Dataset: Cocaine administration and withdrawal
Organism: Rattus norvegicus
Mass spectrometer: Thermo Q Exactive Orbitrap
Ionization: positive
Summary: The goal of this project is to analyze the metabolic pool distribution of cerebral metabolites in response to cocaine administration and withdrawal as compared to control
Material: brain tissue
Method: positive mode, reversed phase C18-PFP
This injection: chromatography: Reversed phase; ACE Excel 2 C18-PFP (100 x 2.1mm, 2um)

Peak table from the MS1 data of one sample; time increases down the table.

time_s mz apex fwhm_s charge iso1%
154 380.0 2.6e4 2 - -
154 644.9 2.6e4 8 - -
155 573.9 1.2e5 2 1 58
155 572.9 1.1e5 2 - -
155 374.9 1.1e5 2 1 31
155 584.0 9.1e4 2 - -
155 300.1 5.6e4 5 - -
155 374.1 4.9e4 2 - -
155 575.9 4.8e4 2 - -
155 582.9 4.2e4 2 - -
155 680.4 3.4e4 2 - -
155 556.4 3.2e4 3 - -
155 564.8 3.0e4 4 - -
155 265.2 3.0e4 2 - -
155 546.2 2.8e4 3 - -
155 334.1 2.7e4 6 - -
155 351.0 4.8e4 3 - -
155 560.9 3.7e4 3 - -
155 707.3 3.4e4 2 1 49
155 771.1 3.0e4 4 - -
155 778.8 3.0e4 2 - -
156 653.1 9.8e4 2 - -
156 390.2 8.2e4 4 - -
156 652.3 7.8e4 2 - -
156 577.0 5.7e4 3 - -
156 598.8 5.7e4 3 1 43
156 110.2 5.6e4 2 - -
156 302.1 5.3e4 4 - -
156 578.0 4.6e4 3 - -
156 597.0 4.4e4 3 - -
156 908.2 4.4e4 4 - -
156 602.7 4.3e4 2 - -
156 245.0 4.0e4 2 - -
156 774.6 4.0e4 2 1 57
156 319.3 3.7e4 1 - -
156 273.9 3.6e4 2 - -
156 541.3 3.5e4 4 - -
156 383.2 3.2e4 2 - -
156 596.4 3.1e4 3 - -
156 570.8 3.0e4 3 - -
